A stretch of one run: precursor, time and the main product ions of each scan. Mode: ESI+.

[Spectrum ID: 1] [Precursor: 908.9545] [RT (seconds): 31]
• 132.1019 (10)
• 133.1054 (7)
• 313.9311 (18)
• 360.9645 (8)
• 386.9843 (54)
• 397.8185 (8)
• 404.9961 (7)
• 413.9675 (16)
• 422.8123 (6)
• 439.8402 (8)
• 514.8646 (12)
• 531.8994 (21)
• 532.9022 (7)
• 541.8882 (41)
• 542.8853 (7)
• 558.8866 (61)
• 559.8861 (10)
• 563.8718 (7)
• 686.8027 (18)
• 777.8605 (100)
• 778.8618 (25)
• 908.9673 (15)

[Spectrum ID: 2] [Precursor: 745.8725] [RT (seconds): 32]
• 86.0965 (16)
• 130.1101 (3)
• 132.0663 (3)
• 132.1013 (100)
• 133.1062 (2)
• 192.0501 (2)
• 233.0548 (5)
• 298.9738 (2)
• 314.9609 (6)
• 318.9548 (3)
• 330.0529 (2)
• 360.9708 (17)
• 362.9929 (2)
• 479.9348 (2)
• 494.9595 (2)
• 528.1898 (2)
• 602.0355 (2)
• 614.8051 (2)
• 615.8199 (2)
• 622.0242 (4)
• 644.7539 (3)
• 745.8765 (6)

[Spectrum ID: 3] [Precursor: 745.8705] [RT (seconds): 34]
• 86.0960 (25)
• 132.1021 (100)
• 133.1067 (8)
• 134.1094 (2)
• 154.0815 (2)
• 189.0679 (2)
• 227.9241 (1)
• 233.0569 (5)
• 234.0531 (3)
• 314.9271 (1)
• 314.9637 (1)
• 318.9690 (1)
• 329.9861 (1)
• 360.9681 (12)
• 361.9715 (1)
• 614.7770 (3)
• 632.7834 (3)
• 633.7894 (2)
• 644.0100 (1)
• 681.4485 (1)
• 706.0079 (1)
• 716.7288 (2)

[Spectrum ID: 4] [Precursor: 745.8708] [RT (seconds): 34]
• 86.0972 (16)
• 130.1080 (2)
• 132.1021 (100)
• 133.1048 (9)
• 134.1078 (1)
• 233.0547 (5)
• 314.9554 (2)
• 360.9675 (8)
• 487.8821 (2)
• 614.7804 (3)
• 632.7878 (1)
• 633.7809 (1)
• 745.8666 (11)

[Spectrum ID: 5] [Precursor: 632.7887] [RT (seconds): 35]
• 148.0427 (2)
• 173.1637 (2)
• 187.0514 (4)
• 188.0617 (2)
• 189.0636 (3)
• 192.0532 (11)
• 193.0587 (2)
• 219.0434 (4)
• 233.0563 (69)
• 234.0590 (7)
• 272.9458 (2)
• 277.9394 (2)
• 318.9535 (5)
• 319.9706 (3)
• 360.9214 (4)
• 360.9667 (100)
• 361.9716 (14)
• 362.9672 (3)
• 387.1311 (2)
• 487.8733 (7)
• 614.7752 (10)
• 632.7856 (12)

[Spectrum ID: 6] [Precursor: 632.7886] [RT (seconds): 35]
• 146.0513 (2)
• 148.0391 (2)
• 187.0517 (2)
• 192.0519 (9)
• 193.0558 (1)
• 219.0401 (2)
• 233.0558 (58)
• 234.0594 (8)
• 290.9604 (1)
• 314.9628 (2)
• 317.9520 (2)
• 318.9624 (4)
• 331.0126 (1)
• 360.8662 (1)
• 360.9679 (100)
• 361.9708 (12)
• 362.9749 (2)
• 487.8725 (7)
• 488.8700 (2)
• 614.7766 (10)
• 615.7773 (2)
• 632.7944 (7)

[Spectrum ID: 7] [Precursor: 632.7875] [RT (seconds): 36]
• 148.0413 (2)
• 187.0501 (1)
• 189.0672 (3)
• 192.0536 (8)
• 219.0310 (1)
• 233.0560 (61)
• 234.0580 (4)
• 314.9638 (2)
• 318.9573 (5)
• 342.9567 (3)
• 360.9680 (100)
• 361.9695 (11)
• 362.9709 (1)
• 487.8725 (7)
• 488.8809 (1)
• 614.7769 (11)
• 615.7773 (2)
• 632.7847 (7)

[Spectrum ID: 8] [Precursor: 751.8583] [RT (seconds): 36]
• 91.0535 (3)
• 121.0656 (88)
• 122.0680 (4)
• 138.0910 (63)
• 139.0960 (3)
• 192.0542 (2)
• 210.9192 (2)
• 224.9829 (3)
• 263.9032 (2)
• 267.9441 (2)
• 314.9595 (3)
• 413.9700 (3)
• 455.9909 (2)
• 475.9922 (4)
• 477.9809 (3)
• 539.9976 (8)
• 558.0176 (2)
• 621.9096 (2)
• 622.0299 (100)
• 623.0312 (9)
• 648.7377 (2)
• 751.8606 (3)

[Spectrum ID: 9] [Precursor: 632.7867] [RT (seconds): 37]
• 148.0381 (2)
• 187.0525 (2)
• 189.0656 (2)
• 192.0533 (8)
• 215.0486 (1)
• 219.0405 (1)
• 233.0560 (42)
• 234.0589 (5)
• 314.9637 (4)
• 318.9577 (6)
• 342.9583 (1)
• 360.9073 (1)
• 360.9675 (100)
• 361.9706 (15)
• 362.9771 (2)
• 487.8746 (8)
• 488.8756 (3)
• 614.7791 (14)
• 615.7717 (1)
• 632.7859 (8)

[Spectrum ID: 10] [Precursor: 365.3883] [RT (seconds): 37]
• 147.0567 (8)
• 156.9650 (8)
• 166.8666 (92)
• 183.9754 (8)
• 189.0582 (22)
• 225.9634 (13)
• 235.9829 (18)
• 262.0380 (8)
• 273.9344 (18)
• 276.9358 (8)
• 286.9132 (19)
• 286.9843 (12)
• 314.9601 (48)
• 317.9310 (8)
• 333.8734 (9)
• 344.8749 (83)
• 345.1043 (10)
• 353.8844 (100)
• 354.3820 (26)
• 358.9558 (13)
• 362.8873 (11)
• 365.3903 (20)

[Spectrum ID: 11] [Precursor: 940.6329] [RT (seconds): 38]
• 176.0682 (6)
• 189.0610 (9)
• 229.1152 (6)
• 245.0098 (8)
• 314.9627 (44)
• 316.9440 (7)
• 317.2213 (6)
• 340.9406 (10)
• 358.9564 (7)
• 360.9658 (21)
• 411.3934 (7)
• 480.8268 (8)
• 486.8694 (9)
• 495.3357 (7)
• 498.8363 (8)
• 516.8433 (10)
• 608.7410 (7)
• 626.7521 (15)
• 633.7464 (100)
• 634.2493 (25)
• 636.7332 (8)
• 644.7519 (7)

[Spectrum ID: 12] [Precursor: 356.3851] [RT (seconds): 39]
• 95.8544 (11)
• 166.8669 (16)
• 180.9976 (10)
• 186.0144 (7)
• 189.0679 (17)
• 195.9742 (9)
• 203.0164 (6)
• 217.9748 (9)
• 221.0157 (8)
• 225.9789 (10)
• 234.0249 (10)
• 235.9774 (8)
• 260.9441 (6)
• 276.9179 (9)
• 279.0896 (9)
• 280.9337 (13)
• 308.0606 (9)
• 314.9638 (9)
• 344.8818 (14)
• 345.3767 (15)
• 353.8845 (100)
• 356.3826 (7)

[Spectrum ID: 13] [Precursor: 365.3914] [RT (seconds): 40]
• 129.0683 (6)
• 147.0470 (4)
• 159.0424 (5)
• 166.8667 (64)
• 183.9998 (5)
• 188.0586 (10)
• 195.9754 (6)
• 202.0052 (4)
• 226.9800 (4)
• 231.0407 (6)
• 267.9351 (5)
• 271.9442 (10)
• 273.9362 (4)
• 280.9214 (5)
• 313.9568 (7)
• 314.9643 (14)
• 326.8940 (10)
• 332.8943 (5)
• 340.9462 (5)
• 344.8729 (40)
• 353.8831 (100)
• 362.8560 (5)

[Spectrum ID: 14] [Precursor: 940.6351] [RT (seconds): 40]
• 174.0443 (6)
• 189.0683 (4)
• 274.9686 (6)
• 314.9643 (24)
• 318.9553 (9)
• 342.9539 (6)
• 358.9496 (6)
• 360.9662 (12)
• 361.9710 (11)
• 378.9038 (4)
• 416.9207 (5)
• 468.8451 (5)
• 486.8595 (8)
• 498.8440 (5)
• 626.7513 (12)
• 630.3099 (4)
• 633.6898 (5)
• 633.7510 (100)
• 634.2504 (12)
• 634.7678 (9)
• 644.7504 (15)
• 875.8492 (5)

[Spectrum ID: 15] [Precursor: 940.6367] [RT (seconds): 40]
• 192.0521 (8)
• 273.9308 (5)
• 314.9237 (5)
• 314.9624 (27)
• 315.9772 (9)
• 316.9769 (6)
• 317.9502 (7)
• 360.9674 (10)
• 471.8474 (7)
• 486.8617 (10)
• 506.8435 (10)
• 507.3227 (5)
• 608.7247 (10)
• 626.7379 (6)
• 633.6791 (6)
• 633.7511 (100)
• 634.2519 (33)
• 634.7515 (6)
• 635.0870 (5)
• 635.2652 (5)
• 644.7446 (8)
• 912.7192 (5)

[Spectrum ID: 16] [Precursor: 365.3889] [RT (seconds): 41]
• 158.0289 (4)
• 166.8669 (39)
• 187.0464 (3)
• 205.9732 (5)
• 264.9283 (3)
• 265.0232 (4)
• 273.9258 (4)
• 276.9396 (4)
• 288.9294 (4)
• 300.9179 (6)
• 314.9641 (8)
• 340.9402 (3)
• 344.8778 (69)
• 345.3466 (3)
• 345.3813 (7)
• 347.9294 (4)
• 348.9400 (3)
• 353.8825 (100)
• 354.3852 (6)
• 356.3918 (6)
• 358.9430 (6)
• 362.8869 (3)

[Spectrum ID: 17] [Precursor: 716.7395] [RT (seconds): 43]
• 166.8688 (23)
• 189.0647 (23)
• 233.0533 (14)
• 273.9328 (13)
• 290.9703 (20)
• 314.9610 (100)
• 360.9670 (35)
• 361.9756 (13)
• 388.9022 (20)
• 434.9019 (16)
• 435.9051 (14)
• 516.8340 (19)
• 541.7908 (20)
• 542.8005 (12)
• 559.8068 (51)
• 587.7929 (13)
• 626.7422 (18)
• 632.7854 (23)
• 644.7538 (33)
• 645.7544 (19)
• 670.7186 (37)
• 698.7207 (11)

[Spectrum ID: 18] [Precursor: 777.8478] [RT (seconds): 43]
• 260.0876 (10)
• 269.9430 (7)
• 285.9389 (11)
• 313.9300 (30)
• 314.9621 (11)
• 386.9496 (24)
• 386.9844 (39)
• 397.8139 (11)
• 404.9997 (9)
• 422.8131 (15)
• 423.7981 (11)
• 439.8469 (8)
• 441.8068 (12)
• 496.8427 (13)
• 531.8934 (30)
• 541.8853 (39)
• 542.8799 (9)
• 558.8842 (100)
• 559.8905 (16)
• 686.8022 (25)
• 687.7902 (10)
• 759.8475 (17)

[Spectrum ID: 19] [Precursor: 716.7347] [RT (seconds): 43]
• 103.1231 (8)
• 120.0476 (7)
• 166.8694 (12)
• 233.0527 (18)
• 281.0460 (9)
• 306.9985 (9)
• 314.9638 (100)
• 315.9621 (16)
• 325.8735 (8)
• 358.9449 (8)
• 360.9668 (41)
• 361.9586 (7)
• 386.8763 (8)
• 390.9258 (9)
• 433.8954 (9)
• 434.9107 (13)
• 480.8192 (9)
• 559.7993 (23)
• 587.8004 (29)
• 614.7830 (11)
• 626.7396 (16)
• 644.7527 (29)

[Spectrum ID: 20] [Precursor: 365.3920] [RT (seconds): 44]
• 166.8649 (100)
• 172.9979 (9)
• 187.0307 (9)
• 189.0649 (11)
• 216.9703 (9)
• 226.9828 (8)
• 251.9295 (13)
• 258.9307 (8)
• 271.9502 (11)
• 272.9449 (14)
• 281.0876 (10)
• 286.9684 (11)
• 313.9640 (9)
• 314.9619 (15)
• 319.1885 (12)
• 337.2074 (10)
• 344.8793 (56)
• 344.9156 (14)
• 345.3719 (14)
• 352.2310 (10)
• 353.8790 (50)
• 362.8940 (14)

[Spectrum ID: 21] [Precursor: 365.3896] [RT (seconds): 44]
• 166.8657 (16)
• 182.8383 (6)
• 187.0521 (10)
• 204.9823 (4)
• 216.9505 (6)
• 217.2529 (3)
• 225.9677 (3)
• 226.9814 (3)
• 267.9290 (4)
• 300.9212 (3)
• 305.8597 (4)
• 314.9633 (8)
• 317.9493 (4)
• 324.9242 (3)
• 335.8728 (4)
• 340.7647 (4)
• 344.8777 (28)
• 353.8164 (4)
• 353.8843 (100)
• 354.1508 (3)
• 354.3881 (7)
• 358.9505 (7)

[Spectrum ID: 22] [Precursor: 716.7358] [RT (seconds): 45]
• 162.0792 (10)
• 166.8656 (14)
• 189.0651 (13)
• 233.0547 (26)
• 305.9949 (10)
• 314.9625 (100)
• 315.9646 (13)
• 338.8827 (10)
• 347.9016 (12)
• 360.9686 (33)
• 361.9403 (10)
• 422.8133 (11)
• 432.9011 (12)
• 434.9182 (14)
• 516.8411 (26)
• 517.7936 (10)
• 559.8022 (38)
• 563.8173 (10)
• 587.7911 (28)
• 626.7355 (16)
• 644.6763 (10)
• 644.7557 (28)

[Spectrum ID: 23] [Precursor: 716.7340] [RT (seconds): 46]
• 148.1666 (9)
• 187.0436 (14)
• 233.0543 (32)
• 246.9957 (11)
• 253.0042 (9)
• 259.9928 (9)
• 314.9615 (100)
• 315.9604 (10)
• 316.9836 (9)
• 358.8769 (10)
• 359.2475 (10)
• 360.9708 (75)
• 541.7888 (14)
• 559.8055 (33)
• 587.7989 (43)
• 614.7841 (18)
• 626.7422 (26)
• 632.7882 (10)
• 634.2488 (12)
• 644.7578 (44)
• 645.7343 (10)
• 716.7391 (16)

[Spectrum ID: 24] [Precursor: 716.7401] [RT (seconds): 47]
• 187.0569 (12)
• 233.0582 (22)
• 314.9648 (100)
• 315.1541 (12)
• 360.9689 (71)
• 361.9772 (18)
• 388.9056 (13)
• 389.9187 (11)
• 433.9153 (31)
• 480.8337 (11)
• 487.8728 (28)
• 541.7957 (24)
• 559.8098 (44)
• 587.7977 (43)
• 588.8062 (19)
• 614.7577 (21)
• 626.7454 (29)
• 633.7568 (14)
• 644.7529 (48)
• 670.7164 (16)
• 698.7323 (16)
• 716.7393 (33)

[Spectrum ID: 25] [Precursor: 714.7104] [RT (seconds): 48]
• 166.8672 (21)
• 187.0487 (9)
• 188.0537 (21)
• 189.0576 (8)
• 233.0552 (10)
• 307.0051 (10)
• 314.9628 (100)
• 360.9633 (20)
• 372.8782 (6)
• 433.9070 (13)
• 480.8143 (13)
• 516.8450 (8)
• 559.8044 (36)
• 561.7925 (8)
• 581.0320 (6)
• 587.7994 (25)
• 588.7924 (9)
• 614.7755 (11)
• 626.7582 (7)
• 632.7813 (8)
• 644.7433 (19)
• 670.7261 (13)

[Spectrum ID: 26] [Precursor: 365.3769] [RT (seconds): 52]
• 122.0090 (9)
• 166.8672 (100)
• 187.0528 (30)
• 187.9618 (8)
• 189.0681 (24)
• 195.9738 (9)
• 203.0108 (8)
• 207.0526 (7)
• 226.9753 (19)
• 258.9286 (9)
• 289.9237 (10)
• 300.8727 (7)
• 332.3947 (9)
• 339.2225 (8)
• 340.9415 (8)
• 344.8714 (21)
• 351.8824 (8)
• 353.8828 (56)
• 354.3433 (8)
• 354.3871 (14)
• 359.9603 (10)
• 362.8869 (7)

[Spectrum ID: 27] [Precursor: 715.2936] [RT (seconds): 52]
• 177.0665 (8)
• 187.0494 (12)
• 188.0629 (9)
• 209.9947 (7)
• 233.0570 (34)
• 245.9558 (7)
• 314.9619 (100)
• 360.9682 (39)
• 361.9710 (8)
• 391.9608 (9)
• 396.9438 (7)
• 433.9451 (12)
• 439.8016 (8)
• 444.4099 (9)
• 551.3015 (7)
• 559.7968 (8)
• 587.7983 (41)
• 588.7922 (16)
• 626.7372 (7)
• 644.7425 (26)
• 695.7137 (7)
• 715.2930 (40)

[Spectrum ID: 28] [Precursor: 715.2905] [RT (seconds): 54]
• 188.0550 (16)
• 189.0663 (20)
• 190.0688 (9)
• 233.0499 (12)
• 245.0173 (11)
• 259.0346 (9)
• 314.9632 (100)
• 315.9655 (10)
• 360.9682 (79)
• 434.9180 (10)
• 480.8220 (13)
• 496.8766 (9)
• 498.8383 (16)
• 558.9072 (9)
• 559.8022 (51)
• 587.7917 (16)
• 626.7449 (14)
• 633.7559 (12)
• 644.7519 (30)
• 670.7416 (11)
• 694.7026 (10)
• 715.2911 (77)

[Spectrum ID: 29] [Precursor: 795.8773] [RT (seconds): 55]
• 182.0654 (24)
• 183.0684 (16)
• 187.0502 (14)
• 223.0487 (12)
• 277.0858 (17)
• 287.0708 (13)
• 313.9336 (15)
• 315.9657 (12)
• 331.9366 (24)
• 386.9814 (51)
• 404.9963 (13)
• 422.8140 (25)
• 424.8185 (16)
• 438.8389 (18)
• 439.8506 (28)
• 504.8506 (14)
• 531.8954 (21)
• 558.8846 (89)
• 686.8004 (43)
• 687.7910 (12)
• 777.8533 (100)
• 778.8702 (18)

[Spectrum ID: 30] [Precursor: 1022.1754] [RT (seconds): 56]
• 296.9304 (8)
• 314.9612 (33)
• 318.9509 (10)
• 360.9662 (21)
• 361.9377 (9)
• 362.9739 (9)
• 409.1913 (8)
• 413.9360 (10)
• 413.9597 (11)
• 487.0226 (12)
• 496.8346 (8)
• 512.8687 (8)
• 540.8579 (10)
• 541.8899 (11)
• 571.7525 (10)
• 626.7567 (14)
• 634.7557 (9)
• 715.2945 (100)
• 715.7968 (13)
• 716.2989 (14)
• 759.8562 (9)
• 777.8607 (13)

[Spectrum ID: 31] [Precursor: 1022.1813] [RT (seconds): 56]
• 232.0790 (7)
• 233.0591 (5)
• 314.9650 (31)
• 360.9588 (7)
• 390.1173 (5)
• 413.9713 (7)
• 518.8753 (6)
• 540.8759 (7)
• 608.7307 (15)
• 611.7590 (5)
• 613.9045 (8)
• 633.7397 (19)
• 634.2562 (12)
• 644.7559 (6)
• 664.2203 (7)
• 706.2816 (5)
• 715.2939 (100)
• 715.7859 (20)
• 716.2959 (14)
• 717.1202 (5)
• 799.8264 (7)
• 924.6160 (5)

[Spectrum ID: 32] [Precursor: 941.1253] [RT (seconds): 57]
• 159.0592 (9)
• 172.2058 (9)
• 233.0583 (19)
• 234.0562 (14)
• 314.9608 (63)
• 317.9481 (9)
• 342.9633 (7)
• 360.9694 (27)
• 408.0298 (8)
• 418.8721 (8)
• 487.8699 (11)
• 498.8253 (7)
• 500.8593 (7)
• 558.9071 (6)
• 626.7442 (13)
• 633.7518 (100)
• 634.2598 (41)
• 634.7540 (19)
• 636.7443 (7)
• 644.7598 (10)
• 704.8863 (7)
• 837.6384 (7)

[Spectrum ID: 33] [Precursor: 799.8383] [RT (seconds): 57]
• 100.0758 (7)
• 124.9944 (8)
• 232.0514 (8)
• 313.9373 (7)
• 314.9474 (18)
• 338.9562 (10)
• 340.9118 (7)
• 387.9821 (24)
• 413.9651 (17)
• 422.8074 (9)
• 423.8167 (8)
• 431.9746 (7)
• 541.8807 (14)
• 558.8924 (21)
• 560.8870 (9)
• 625.7697 (8)
• 699.2106 (9)
• 716.7641 (9)
• 735.6704 (7)
• 777.8914 (12)
• 778.8666 (13)
• 799.8375 (100)

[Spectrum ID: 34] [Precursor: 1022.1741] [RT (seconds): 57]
• 173.0353 (4)
• 188.0594 (5)
• 189.0646 (4)
• 314.9647 (30)
• 318.9553 (5)
• 323.9503 (6)
• 358.9250 (4)
• 360.9697 (10)
• 361.9709 (6)
• 449.8289 (5)
• 487.8682 (6)
• 540.8864 (6)
• 544.8778 (5)
• 558.8774 (7)
• 608.7612 (6)
• 633.7443 (12)
• 634.2557 (5)
• 641.7585 (6)
• 644.7618 (10)
• 715.2916 (100)
• 715.7917 (21)
• 1022.1671 (17)

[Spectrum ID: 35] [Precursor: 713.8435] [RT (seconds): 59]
• 100.0757 (63)
• 159.0593 (8)
• 188.0575 (12)
• 189.0635 (8)
• 221.9895 (9)
• 228.0148 (12)
• 233.0538 (21)
• 314.9619 (100)
• 318.9533 (10)
• 360.9676 (69)
• 361.0744 (10)
• 386.9824 (8)
• 406.9620 (8)
• 434.9069 (10)
• 516.8422 (24)
• 541.7866 (11)
• 559.8026 (38)
• 587.7968 (27)
• 614.7702 (8)
• 626.7438 (9)
• 644.7474 (31)
• 694.7028 (16)

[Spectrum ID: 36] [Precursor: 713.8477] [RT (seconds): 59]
• 100.0759 (73)
• 233.0556 (48)
• 314.9633 (100)
• 315.9684 (13)
• 317.9525 (11)
• 318.9576 (11)
• 360.9698 (83)
• 361.9717 (13)
• 408.4276 (11)
• 408.9567 (11)
• 498.8325 (15)
• 517.8438 (12)
• 541.8018 (16)
• 558.8590 (15)
• 559.7964 (36)
• 560.8119 (13)
• 587.7943 (36)
• 608.7240 (15)
• 614.7867 (16)
• 626.7531 (21)
• 644.7465 (19)
• 698.7437 (14)

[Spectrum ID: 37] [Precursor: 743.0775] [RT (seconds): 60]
• 122.0557 (14)
• 125.0700 (8)
• 132.1031 (28)
• 133.1051 (8)
• 166.8664 (18)
• 203.0110 (8)
• 286.9582 (18)
• 314.9618 (100)
• 360.9634 (29)
• 480.8185 (11)
• 502.3397 (8)
• 607.7878 (12)
• 622.0282 (9)
• 626.7481 (27)
• 627.7463 (10)
• 636.7453 (10)
• 644.0094 (44)
• 644.7582 (35)
• 645.0316 (11)
• 670.7178 (18)
• 672.7422 (10)
• 716.7433 (26)

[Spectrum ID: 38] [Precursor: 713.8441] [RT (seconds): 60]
• 100.0750 (48)
• 101.0789 (11)
• 166.8645 (13)
• 187.0509 (17)
• 189.0617 (9)
• 233.0539 (10)
• 314.9644 (100)
• 360.9703 (69)
• 361.9752 (10)
• 432.9028 (9)
• 433.9047 (9)
• 434.9042 (9)
• 516.8455 (12)
• 541.7869 (9)
• 559.7969 (19)
• 560.8003 (9)
• 587.7965 (35)
• 608.7346 (9)
• 614.7667 (13)
• 626.7535 (25)
• 644.7546 (18)
• 670.7346 (11)

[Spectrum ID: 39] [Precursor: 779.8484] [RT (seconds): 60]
• 120.0792 (8)
• 166.0858 (28)
• 313.9335 (21)
• 331.9431 (19)
• 360.9734 (8)
• 386.9839 (69)
• 387.9880 (13)
• 396.8468 (9)
• 413.9694 (10)
• 422.8130 (15)
• 439.8517 (7)
• 441.8090 (8)
• 496.8446 (16)
• 514.8602 (14)
• 531.8999 (23)
• 532.9074 (8)
• 541.8792 (40)
• 558.8877 (100)
• 559.8820 (10)
• 686.7964 (46)
• 759.8434 (8)
• 777.8566 (26)

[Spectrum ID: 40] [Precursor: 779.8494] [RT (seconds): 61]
• 120.0814 (34)
• 166.0855 (87)
• 260.0794 (7)
• 313.9270 (25)
• 331.9440 (9)
• 386.9801 (56)
• 404.9927 (8)
• 413.9825 (7)
• 422.8075 (11)
• 441.7939 (7)
• 496.8500 (15)
• 514.8624 (8)
• 531.8961 (12)
• 541.8825 (44)
• 558.8853 (100)
• 559.8899 (20)
• 636.7848 (7)
• 686.7971 (49)
• 687.7921 (11)
• 704.8132 (13)
• 759.8477 (7)
• 777.8645 (43)

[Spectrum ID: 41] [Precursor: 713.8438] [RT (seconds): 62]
• 100.0761 (100)
• 189.0666 (16)
• 192.0476 (10)
• 232.9984 (9)
• 233.0213 (12)
• 233.0555 (45)
• 234.0646 (13)
• 273.9318 (11)
• 314.9602 (56)
• 315.9619 (11)
• 360.9685 (67)
• 361.9668 (13)
• 433.9059 (13)
• 487.8806 (17)
• 516.8486 (9)
• 559.8040 (41)
• 585.7899 (9)
• 587.8027 (31)
• 614.7770 (24)
• 626.7450 (19)
• 644.7510 (15)
• 694.7198 (9)

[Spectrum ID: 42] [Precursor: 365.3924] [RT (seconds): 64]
• 133.9960 (7)
• 166.8673 (83)
• 187.0487 (18)
• 189.0632 (12)
• 216.9626 (8)
• 217.9694 (7)
• 234.9875 (8)
• 235.9848 (8)
• 272.9505 (10)
• 273.9364 (9)
• 281.0972 (7)
• 289.9208 (9)
• 302.9114 (7)
• 311.9035 (9)
• 313.9539 (10)
• 314.9612 (21)
• 335.8695 (8)
• 344.8744 (47)
• 345.3826 (9)
• 353.8843 (100)
• 354.4000 (8)
• 358.9654 (14)

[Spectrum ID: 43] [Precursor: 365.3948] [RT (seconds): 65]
• 89.0243 (6)
• 159.0418 (5)
• 166.8664 (86)
• 188.0541 (19)
• 189.0638 (6)
• 204.9737 (6)
• 205.9704 (9)
• 216.9519 (8)
• 225.9710 (8)
• 226.9709 (12)
• 249.9164 (6)
• 271.9388 (7)
• 272.9551 (11)
• 289.9252 (7)
• 314.9591 (17)
• 335.8682 (7)
• 344.8745 (40)
• 350.4037 (6)
• 352.9665 (5)
• 353.8822 (100)
• 354.3829 (24)
• 358.9443 (6)

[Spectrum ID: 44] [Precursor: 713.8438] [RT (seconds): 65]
• 100.0761 (95)
• 189.0673 (19)
• 192.0540 (12)
• 233.0557 (44)
• 245.9417 (11)
• 275.0097 (9)
• 314.9599 (64)
• 360.9660 (100)
• 361.9705 (14)
• 430.9221 (9)
• 432.8945 (10)
• 444.3617 (9)
• 480.8266 (10)
• 534.8627 (10)
• 559.8012 (40)
• 587.8030 (39)
• 588.8024 (24)
• 605.8033 (10)
• 614.7821 (22)
• 632.7832 (13)
• 670.7385 (15)
• 698.7294 (11)

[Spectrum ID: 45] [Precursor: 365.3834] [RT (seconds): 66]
• 147.0327 (10)
• 166.8665 (100)
• 184.8777 (10)
• 187.9644 (8)
• 188.0585 (11)
• 189.0659 (9)
• 225.9739 (10)
• 227.2254 (8)
• 235.9809 (10)
• 244.9594 (7)
• 259.9141 (7)
• 271.9200 (6)
• 273.9347 (10)
• 286.0377 (7)
• 314.9639 (15)
• 315.9701 (8)
• 335.8672 (8)
• 340.9385 (8)
• 344.8781 (67)
• 345.4025 (8)
• 353.8814 (85)
• 358.9532 (7)

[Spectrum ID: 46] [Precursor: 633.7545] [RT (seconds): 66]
• 148.0393 (2)
• 148.0626 (1)
• 187.0505 (2)
• 188.0589 (2)
• 189.0662 (2)
• 192.0535 (8)
• 215.0488 (1)
• 219.0387 (2)
• 233.0558 (56)
• 234.0586 (7)
• 235.0597 (1)
• 314.9612 (4)
• 318.9552 (7)
• 342.9624 (1)
• 360.9677 (100)
• 361.9726 (13)
• 362.9737 (2)
• 487.8711 (7)
• 614.7761 (10)
• 633.7521 (8)

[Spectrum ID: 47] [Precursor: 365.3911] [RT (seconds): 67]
• 166.8651 (74)
• 187.0514 (18)
• 187.9611 (11)
• 188.0662 (10)
• 189.0660 (17)
• 195.9799 (10)
• 204.9818 (7)
• 213.9866 (7)
• 225.9699 (15)
• 226.9778 (8)
• 263.9109 (8)
• 272.9513 (10)
• 273.9456 (10)
• 276.9343 (9)
• 280.9380 (11)
• 313.9637 (7)
• 314.9698 (24)
• 335.8783 (10)
• 340.9394 (8)
• 344.8793 (47)
• 353.8826 (100)
• 362.8886 (8)

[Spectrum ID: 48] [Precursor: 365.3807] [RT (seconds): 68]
• 145.0398 (5)
• 166.8650 (28)
• 187.0451 (4)
• 189.0680 (7)
• 204.9814 (5)
• 206.9118 (5)
• 267.9352 (10)
• 269.8707 (4)
• 304.9091 (5)
• 314.9597 (10)
• 323.8736 (6)
• 326.8632 (5)
• 340.9362 (7)
• 344.8163 (4)
• 344.8774 (55)
• 345.0813 (8)
• 345.1057 (7)
• 345.8795 (5)
• 348.9384 (6)
• 353.8796 (100)
• 356.4035 (8)
• 358.9543 (7)

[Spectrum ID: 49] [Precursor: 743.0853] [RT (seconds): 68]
• 86.0959 (15)
• 132.1036 (8)
• 187.0550 (8)
• 188.0609 (7)
• 206.0611 (7)
• 233.0607 (13)
• 314.9648 (79)
• 315.9607 (16)
• 360.9673 (20)
• 424.8587 (7)
• 476.3776 (8)
• 480.8373 (7)
• 517.8315 (8)
• 626.7423 (11)
• 641.7315 (7)
• 643.9406 (7)
• 644.0081 (100)
• 644.7500 (47)
• 645.7551 (10)
• 654.7785 (8)
• 670.7289 (12)
• 716.7388 (23)

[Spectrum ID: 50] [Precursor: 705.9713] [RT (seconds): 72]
• 89.1061 (8)
• 225.9679 (7)
• 271.9421 (9)
• 316.9728 (10)
• 360.9706 (17)
• 371.9302 (6)
• 557.8578 (7)
• 562.0223 (6)
• 582.0425 (12)
• 599.8118 (6)
• 602.0250 (19)
• 627.1621 (6)
• 633.7781 (8)
• 637.1846 (6)
• 644.0110 (72)
• 644.7956 (12)
• 645.0030 (9)
• 658.7465 (8)
• 678.0091 (6)
• 687.0063 (6)
• 704.2305 (8)
• 705.9802 (100)

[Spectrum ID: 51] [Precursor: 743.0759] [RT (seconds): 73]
• 177.0236 (9)
• 245.9419 (11)
• 286.9729 (8)
• 314.9613 (21)
• 390.9508 (6)
• 409.8087 (8)
• 455.9915 (7)
• 477.9784 (7)
• 480.8129 (12)
• 541.4386 (8)
• 602.0191 (9)
• 603.0286 (7)
• 626.9640 (9)
• 633.7525 (9)
• 644.0071 (100)
• 644.9997 (10)
• 646.0248 (7)
• 652.8538 (7)
• 655.9728 (7)
• 662.7462 (8)
• 670.7344 (12)
• 698.7473 (12)

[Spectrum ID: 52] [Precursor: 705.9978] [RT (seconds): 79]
• 89.1076 (7)
• 184.9667 (7)
• 216.9415 (7)
• 223.7922 (12)
• 250.9369 (7)
• 351.9582 (5)
• 357.8468 (8)
• 387.9135 (8)
• 393.2768 (7)
• 452.7545 (7)
• 499.0002 (6)
• 562.0056 (6)
• 597.7175 (6)
• 602.0311 (23)
• 606.0063 (6)
• 612.0132 (8)
• 614.7623 (17)
• 644.0095 (100)
• 645.0333 (10)
• 655.9683 (6)
• 685.9780 (14)
• 705.9874 (44)

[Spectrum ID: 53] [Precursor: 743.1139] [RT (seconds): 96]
• 122.0989 (17)
• 141.0051 (12)
• 274.9341 (8)
• 301.9568 (8)
• 309.9646 (11)
• 329.9588 (9)
• 353.9535 (8)
• 412.2333 (11)
• 418.8679 (8)
• 473.8954 (9)
• 477.9965 (7)
• 501.9173 (11)
• 503.2920 (8)
• 533.5204 (8)
• 540.0016 (14)
• 570.0242 (8)
• 577.0495 (9)
• 622.0255 (100)
• 623.0179 (9)
• 644.0166 (19)
• 682.2011 (9)
• 724.0185 (10)

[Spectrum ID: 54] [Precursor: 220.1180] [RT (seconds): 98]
• 90.0548 (17)
• 91.0584 (8)
• 116.0032 (6)
• 116.0600 (8)
• 116.1391 (5)
• 135.0435 (7)
• 163.0372 (6)
• 177.0137 (5)
• 184.0954 (21)
• 202.0890 (6)
• 202.1099 (7)
• 203.1144 (5)
• 220.1200 (100)

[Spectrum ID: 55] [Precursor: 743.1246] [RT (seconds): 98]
• 122.0955 (24)
• 186.9651 (4)
• 233.0230 (8)
• 270.9836 (4)
• 278.0175 (4)
• 352.7866 (5)
• 395.9731 (4)
• 447.8194 (6)
• 477.9831 (4)
• 501.9782 (4)
• 582.0071 (4)
• 602.7580 (4)
• 620.8601 (4)
• 622.0303 (100)
• 623.4317 (4)
• 630.9209 (5)
• 631.9685 (4)
• 644.0112 (35)
• 656.5383 (4)
• 680.8245 (4)
• 691.8854 (4)
• 705.9774 (7)

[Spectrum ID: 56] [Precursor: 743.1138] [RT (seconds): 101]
• 122.0957 (54)
• 123.1017 (10)
• 212.9184 (6)
• 319.8589 (7)
• 349.9716 (7)
• 405.3589 (6)
• 476.0027 (7)
• 477.9849 (9)
• 481.3448 (6)
• 482.0457 (9)
• 500.4922 (8)
• 540.0094 (9)
• 555.0689 (7)
• 558.0336 (8)
• 583.8420 (7)
• 621.8522 (7)
• 622.0298 (100)
• 623.0206 (23)
• 626.1587 (7)
• 640.9999 (6)
• 643.9929 (25)
• 645.0237 (6)

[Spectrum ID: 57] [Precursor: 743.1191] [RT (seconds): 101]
• 105.0717 (15)
• 122.0547 (5)
• 122.0969 (43)
• 123.0945 (8)
• 189.9625 (6)
• 190.9751 (6)
• 243.0455 (7)
• 254.9230 (5)
• 267.9409 (8)
• 355.8150 (8)
• 357.0271 (5)
• 463.0030 (6)
• 475.8952 (5)
• 502.7635 (6)
• 622.0314 (100)
• 623.0405 (13)
• 644.0032 (22)
• 645.9581 (6)
• 646.0039 (5)
• 649.8745 (6)
• 725.9155 (6)
• 738.7624 (5)

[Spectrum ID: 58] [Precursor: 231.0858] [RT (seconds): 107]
• 111.0815 (6)
• 114.0872 (8)
• 150.0270 (7)
• 150.9639 (6)
• 167.0019 (5)
• 175.1156 (8)
• 202.0177 (8)
• 207.9983 (7)
• 212.1020 (6)
• 217.1025 (7)
• 231.0839 (100)

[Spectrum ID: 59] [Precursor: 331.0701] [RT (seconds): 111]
• 141.0225 (14)
• 149.1296 (8)
• 159.0063 (7)
• 167.0009 (12)
• 175.0722 (6)
• 177.0047 (10)
• 179.0392 (7)
• 185.0046 (11)
• 202.0636 (8)
• 203.0230 (46)
• 204.0285 (10)
• 221.0355 (43)
• 227.1971 (12)
• 231.9264 (7)
• 257.0439 (7)
• 260.0200 (6)
• 290.0055 (6)
• 293.0319 (8)
• 302.9719 (11)
• 307.3459 (6)
• 313.1720 (9)
• 331.0702 (100)

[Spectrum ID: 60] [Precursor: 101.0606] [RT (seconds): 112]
• 88.0211 (31)
• 101.0596 (100)

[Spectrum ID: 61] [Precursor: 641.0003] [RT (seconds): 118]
• 127.0393 (30)
• 152.1153 (36)
• 180.9726 (40)
• 184.0386 (30)
• 201.0481 (33)
• 221.0996 (31)
• 269.0689 (31)
• 321.1071 (37)
• 330.1114 (85)
• 362.4344 (40)
• 400.9266 (29)
• 406.9008 (34)
• 426.9404 (35)
• 455.0845 (28)
• 507.8731 (31)
• 532.9647 (29)
• 538.7317 (28)
• 547.9608 (27)
• 561.9089 (35)
• 602.0162 (100)
• 622.0495 (31)
• 625.8401 (37)

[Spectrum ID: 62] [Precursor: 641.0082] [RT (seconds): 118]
• 143.0710 (20)
• 157.0165 (18)
• 221.1018 (24)
• 295.2443 (17)
• 307.7762 (15)
• 307.9601 (25)
• 308.0145 (15)
• 330.1150 (42)
• 330.9370 (19)
• 331.1090 (27)
• 414.1185 (15)
• 465.1454 (19)
• 481.9838 (16)
• 491.0433 (23)
• 517.9938 (18)
• 528.0277 (17)
• 556.2296 (16)
• 601.2717 (26)
• 601.9846 (42)
• 602.0255 (23)
• 622.0244 (16)
• 641.0078 (100)

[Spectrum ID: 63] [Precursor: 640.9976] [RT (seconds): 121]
• 291.0869 (28)
• 310.9305 (40)
• 311.9255 (51)
• 333.9511 (28)
• 353.9578 (28)
• 361.1141 (31)
• 380.7696 (37)
• 383.1504 (35)
• 395.9747 (31)
• 413.0365 (40)
• 418.1866 (43)
• 432.8976 (40)
• 509.0688 (34)
• 518.9859 (31)
• 519.9905 (29)
• 545.9444 (32)
• 547.9571 (42)
• 561.0440 (35)
• 562.0194 (31)
• 602.0219 (37)
• 635.7349 (31)
• 640.9974 (100)

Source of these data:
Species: Homo sapiens
Acquired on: maXis
Study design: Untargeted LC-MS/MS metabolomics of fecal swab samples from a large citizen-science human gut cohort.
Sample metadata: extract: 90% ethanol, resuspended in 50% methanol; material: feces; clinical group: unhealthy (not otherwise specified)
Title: AmericanGut3K dataset
